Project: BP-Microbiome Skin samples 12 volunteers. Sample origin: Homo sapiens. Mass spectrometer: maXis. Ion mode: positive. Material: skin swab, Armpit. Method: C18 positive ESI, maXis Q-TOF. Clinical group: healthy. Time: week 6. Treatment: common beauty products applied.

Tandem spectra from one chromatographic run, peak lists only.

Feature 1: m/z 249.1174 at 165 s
above 70% of base peak: 249.117
10-30%: 183.078 227.101
below 10%: 100.995 115.111 152.061 157.058 161.069 161.981 171.030 174.072 183.131 189.044 196.087 203.136 205.044 205.087 207.054 231.106 231.161 233.065 235.997

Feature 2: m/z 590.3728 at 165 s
above 70% of base peak: 459.280
30-70%: 133.087
10-30%: 130.157 167.071 177.112 181.054 222.132 250.087 296.879 300.077 301.104 337.355 345.931 371.228 390.852 392.827 393.982 397.775 401.957 433.963 459.361 460.275 460.310 465.010 478.190 482.258 497.246 515.920

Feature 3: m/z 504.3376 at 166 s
above 70% of base peak: 504.335
30-70%: 377.110 459.288 460.286
10-30%: 186.919 196.981 221.147 239.153 245.914 247.913 249.048 288.132 306.965 388.944 404.839 406.729 409.151 419.085 421.180 502.245
below 10%: 279.971 407.961

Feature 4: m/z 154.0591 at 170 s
above 70% of base peak: 154.059
10-30%: 97.027 110.035 113.092 119.090 121.049 127.036 127.075 131.034 141.051 151.044

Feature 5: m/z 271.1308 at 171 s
above 70% of base peak: 271.131
10-30%: 196.087 249.116 251.085
below 10%: 89.059 101.029 103.071 134.085 144.072 148.055 152.817 161.063 166.091 167.168 174.067 183.077 188.108 189.040 205.096 206.170 207.053 210.111 218.095 227.109 233.087 234.073 250.118 263.106

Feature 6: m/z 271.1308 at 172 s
above 70% of base peak: 271.130
10-30%: 97.060 99.047 129.100 133.086 183.077 189.047 202.103 205.096 212.999 219.129 233.071 234.059 249.118 251.078 251.138
below 10%: 207.056 211.210 227.107 234.080 238.170 263.094

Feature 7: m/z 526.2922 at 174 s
above 70% of base peak: 526.294
10-30%: 175.115 247.923 253.937 258.158 267.097 272.865 292.182 298.907 331.119 332.165 337.107 354.128 360.882 380.189 396.991 405.868 415.690 444.226 445.866 458.999 465.105 471.053 487.024 508.098 515.586 516.697 522.552

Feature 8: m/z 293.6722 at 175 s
above 70% of base peak: 133.085
30-70%: 89.060 144.077 161.064 174.072 177.109 188.106
10-30%: 90.063 123.116 163.117 166.093 177.136 194.987 196.092 198.079 210.116 215.068 227.099 233.068 240.110 251.079 254.152 270.104 271.133 272.088 283.163 285.152

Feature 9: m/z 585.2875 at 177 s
above 70% of base peak: 585.289
below 10%: 151.041 173.153 179.075 181.046 204.976 229.044 261.921 265.009 315.073 337.392 371.069 377.094 399.148 407.174 412.095 413.258 423.107 430.780 438.084 457.951 465.113 491.103 571.273 580.655 583.059 583.291 583.366

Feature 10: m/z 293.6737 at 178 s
above 70% of base peak: 83.020 89.059 101.063 133.088 165.088 166.090 175.091 231.052 285.161
30-70%: 123.118 156.993 169.050 171.085 176.974 177.112 188.103 210.118 210.875 236.012 239.141 251.080 252.899 264.947 266.175 271.141 277.108 277.194 283.170

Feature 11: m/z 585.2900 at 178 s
above 70% of base peak: 325.170 570.304 585.296
30-70%: 133.085 135.079 167.114 305.876 325.127 330.158 364.941 420.833 421.118 442.895 469.113 518.243 525.272 525.805 526.964 527.932 529.861 537.982 538.097 542.250 582.291 583.280 583.376
10-30%: 427.198 488.995

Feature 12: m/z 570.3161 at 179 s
above 70% of base peak: 570.316
30-70%: 201.101 219.100 271.072 274.029 279.063 361.163 365.154 366.903 410.688 412.882 422.780 437.228 451.141 465.898 527.178 537.663 538.240 549.868 553.117 560.411
10-30%: 176.058 177.088 357.164 378.980 514.277 567.838
below 10%: 370.189

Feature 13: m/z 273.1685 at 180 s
above 70% of base peak: 273.170
30-70%: 127.080 149.092 212.202 213.109 243.073 253.196 254.102
10-30%: 111.042 129.951 176.105 190.065 210.093 231.989 255.174 257.130 263.045

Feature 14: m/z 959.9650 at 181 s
above 70% of base peak: 959.958
30-70%: 163.041 189.050 340.837 463.914 618.086 682.610 847.258 895.863 926.996 957.979
10-30%: 198.948 350.992 367.216 380.165 405.087 444.021 446.760 516.204 563.857 605.025 620.723 628.299 631.048 759.710 768.926 855.977 886.149

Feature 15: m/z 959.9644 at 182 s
above 70% of base peak: 959.968
10-30%: 143.834 167.047 257.893 315.956 431.226 437.353 509.815 546.936 589.205 618.057 676.826 693.807 708.085 729.970 738.735 759.962 773.574 786.806 786.984 792.106 870.872 891.038 917.007 939.256 950.003 956.460 958.005

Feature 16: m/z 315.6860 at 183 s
above 70% of base peak: 89.056 166.088
30-70%: 130.071 133.086 146.091 149.062 149.985 152.147 190.123 193.084 193.960 199.119 203.059 227.104 237.027 273.036 285.153 307.163
10-30%: 239.116

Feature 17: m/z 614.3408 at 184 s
above 70% of base peak: 552.594 614.348
30-70%: 155.954 177.051 223.075 254.831 297.095 303.014 323.087 323.838 327.148 345.059 351.126 434.017 452.806 452.840 458.879 460.832 491.958 502.263 517.225 519.865 548.233 555.069 571.501 593.323 594.917 604.556

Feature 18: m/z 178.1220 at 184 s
above 70% of base peak: 150.014 178.125
30-70%: 91.054 115.983 118.088 119.046 128.946 132.007 154.938
10-30%: 161.057

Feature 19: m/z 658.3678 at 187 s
above 70% of base peak: 658.371
below 10%: 87.045 133.088 143.960 149.059 209.046 265.103 277.065 305.014 316.992 326.100 340.939 404.995 414.103 416.858 546.690 551.310 556.344 613.346 625.423 638.370 648.272 653.658 654.412 655.199 655.425 656.375 656.427

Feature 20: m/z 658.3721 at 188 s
above 70% of base peak: 603.202
30-70%: 238.029 281.143 454.068 640.330 658.371
10-30%: 263.923 340.132 401.160 450.470 476.847 504.788 524.908 573.737 576.788 604.214 623.186 623.242 633.307 644.628 651.363 655.423 656.324 656.431 656.777
below 10%: 553.164

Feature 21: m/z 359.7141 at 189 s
above 70% of base peak: 133.085
30-70%: 89.058 144.077 166.090 177.112 188.104 232.131 340.712 351.198 351.699
10-30%: 131.067 133.104 187.095 189.044 196.090 210.116 211.112 221.138 231.136 240.110 254.137 260.033 283.177 298.169 315.165 329.187 340.222 352.204

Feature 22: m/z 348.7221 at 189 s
above 70% of base peak: 89.058 133.087 177.112
30-70%: 117.090 168.110 199.125 221.140 243.150 340.211
10-30%: 102.066 114.060 124.086 124.110 131.067 142.018 144.077 164.106 166.087 167.107 177.136 178.121 188.107 200.121 210.116 236.107 310.088 341.206 347.163

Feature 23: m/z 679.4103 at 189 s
above 70% of base peak: 133.085 679.419
30-70%: 177.112
10-30%: 77.886 89.060 97.000 131.068 178.119 196.123 196.979 222.141 241.152 250.817 255.898 263.145 280.946 305.959 309.184 327.202 353.227 393.221 397.242 485.310 529.339 573.356 591.373 636.447 672.494

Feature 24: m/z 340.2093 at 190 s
above 70% of base peak: 89.058 177.113
30-70%: 133.087
10-30%: 87.045 117.094 133.110 141.098 146.095 155.102 178.111 181.086 199.129 223.087 231.157 239.891 247.112 261.056 264.078 265.164 284.184 326.013 338.170 340.214
below 10%: 134.885 221.136 239.141 281.897 317.088

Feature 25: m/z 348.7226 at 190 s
above 70% of base peak: 89.059 124.081 133.086 177.115
30-70%: 131.047 131.063 188.108 199.128 221.141 333.300 340.209
10-30%: 102.069 116.015 144.082 154.024 155.097 167.037 173.080 179.048 195.119 198.863 200.118 247.863 263.161 274.977 301.104 310.089 327.228

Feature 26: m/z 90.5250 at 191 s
above 70% of base peak: 79.018 88.020
30-70%: 81.522

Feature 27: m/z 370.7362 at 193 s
above 70% of base peak: 89.060 133.086 177.113
30-70%: 211.173 221.139 243.156 362.224
10-30%: 80.051 102.063 105.069 119.002 131.073 139.889 151.103 155.094 166.093 175.099 188.103 199.127 210.115 222.147 296.187 309.203 318.704 340.217 362.731 363.225 369.173

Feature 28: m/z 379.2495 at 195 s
above 70% of base peak: 188.103
30-70%: 89.058 133.084 177.117 205.039 221.143 232.127 254.149 362.220 373.206
10-30%: 173.153 196.129 202.106 209.049 223.158 243.144 248.772 252.871 283.053 285.281 312.036 316.985 319.144 331.206 333.217 361.214 373.730 375.686

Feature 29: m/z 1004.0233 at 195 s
above 70% of base peak: 943.990
30-70%: 944.971
10-30%: 129.053 140.070 167.048 326.814 392.394 432.982 512.224 518.171 580.657 584.952 625.945 655.657 734.688 774.637 829.983 866.384 869.934 929.250 936.919 937.497 941.549 945.018 946.019 949.538 961.890 1000.400

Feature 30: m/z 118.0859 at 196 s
above 70% of base peak: 118.086
below 10%: 94.887

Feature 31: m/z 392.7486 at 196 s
above 70% of base peak: 89.060 133.085 384.231
30-70%: 177.113 199.131 199.961 221.134 243.140 293.066
10-30%: 124.081 144.075 155.096 160.042 166.089 185.010 191.059 222.138 265.151 267.094 283.180 287.683 309.191 327.263 331.951 353.210 362.211 391.214 392.748

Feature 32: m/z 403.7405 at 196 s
above 70% of base peak: 133.086 188.106
30-70%: 89.060 133.910 144.077 166.093 177.111 178.111 199.124 210.117 219.123 221.140 232.127 243.144 254.143 255.145 276.152 296.975 298.165 368.294 384.236 395.225 395.728
10-30%: 233.093 263.158 361.036 385.226 392.748

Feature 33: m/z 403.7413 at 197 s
above 70% of base peak: 133.086 177.115 395.224
30-70%: 90.064 91.061 101.073 107.069 158.915 166.094 171.158 181.930 188.109 199.130 210.115 211.164 221.136 232.129 243.151 303.032 307.181 351.700 369.184 384.238 384.733 385.239 401.276
10-30%: 283.735 287.683

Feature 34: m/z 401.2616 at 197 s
above 70% of base peak: 89.059 133.087 210.111 384.731
30-70%: 123.038 124.084 130.055 153.092 177.111 188.100 199.124 213.101 221.146 223.188 227.140 239.095 245.126 261.130 284.060 287.178 295.695 359.139 360.893 367.334 384.236 392.747 393.745 395.222

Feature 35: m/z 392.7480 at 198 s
above 70% of base peak: 133.084 221.142
30-70%: 89.057 90.068 113.996 114.951 149.026 157.068 168.036 169.104 177.112 193.855 201.189 202.768 223.022 259.114 276.080 283.170 289.017 329.948 335.190 344.203 345.022 347.163 349.846 371.230 376.184 391.186

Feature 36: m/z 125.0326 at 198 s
above 70% of base peak: 107.085 125.030

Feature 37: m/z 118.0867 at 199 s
above 70% of base peak: 118.086
10-30%: 117.987
below 10%: 117.069 117.084

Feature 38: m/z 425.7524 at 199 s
above 70% of base peak: 177.114
30-70%: 89.062 90.063 121.101 123.080 133.086 136.095 155.097 158.967 175.099 199.124 210.122 231.210 232.129 234.972 261.108 263.126 265.193 277.088 287.154 372.273 384.191 406.746 417.236 417.747
10-30%: 188.106 344.122 407.062

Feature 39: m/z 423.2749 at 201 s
above 70% of base peak: 177.115 406.749
30-70%: 89.057 131.070 133.081 138.064 188.103 199.126 243.151 243.250 296.085 336.210 337.987 338.927 339.224 354.165 364.182 365.158 384.756 406.248 407.231 414.767 415.253 417.238
10-30%: 298.873 305.156 327.202 341.288

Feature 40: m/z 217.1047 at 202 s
above 70% of base peak: 217.104
10-30%: 107.007 125.098 133.972 141.968 151.980 152.108 161.006 175.953 194.983 199.099 199.998 212.993
below 10%: 173.077 186.224 186.775 187.199 191.020

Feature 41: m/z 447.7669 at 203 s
above 70% of base peak: 89.060
30-70%: 102.069 115.109 133.089 133.104 176.066 185.138 188.081 193.053 233.080 234.199 237.107 238.112 243.151 269.063 277.138 288.925 295.149 310.272 322.788 330.107 342.924 389.022 393.249 410.277 417.248 428.263 446.005

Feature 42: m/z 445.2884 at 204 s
above 70% of base peak: 233.080
30-70%: 188.100 274.174 443.230
10-30%: 92.056 102.071 175.918 177.141 178.119 234.080 237.109 254.137 287.181 303.087 303.977 331.217 346.949 363.102 397.256 402.707 427.289 436.771 443.163 443.309
below 10%: 113.056 153.056

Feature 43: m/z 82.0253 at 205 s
above 70% of base peak: 79.018
below 10%: 79.092

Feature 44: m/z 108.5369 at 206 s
above 70% of base peak: 98.510
10-30%: 92.051
below 10%: 97.881

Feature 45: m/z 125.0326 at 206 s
above 70% of base peak: 100.989
30-70%: 115.092 125.035
10-30%: 97.100

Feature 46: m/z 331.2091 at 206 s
above 70% of base peak: 80.945 149.022 250.937 265.113 275.172 288.119 304.164 307.924
30-70%: 85.028 109.100 141.129 149.064 169.126 183.101 194.931 204.939 242.918 261.050

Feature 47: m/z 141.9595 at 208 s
above 70% of base peak: 82.025
30-70%: 102.016 111.042 132.978
10-30%: 125.087

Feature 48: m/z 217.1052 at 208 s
above 70% of base peak: 217.105
10-30%: 114.143 141.056 168.113 175.031 177.064 182.059 185.148 189.015 201.113
below 10%: 151.980 178.995

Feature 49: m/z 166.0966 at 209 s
above 70% of base peak: 124.087
30-70%: 84.961 120.079 125.060 125.989 144.010 149.985 151.009 162.007

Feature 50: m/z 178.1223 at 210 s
above 70% of base peak: 178.120
10-30%: 77.109 80.050 160.077 161.011

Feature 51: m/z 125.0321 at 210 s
above 70% of base peak: 84.966 108.050 122.015
30-70%: 125.030
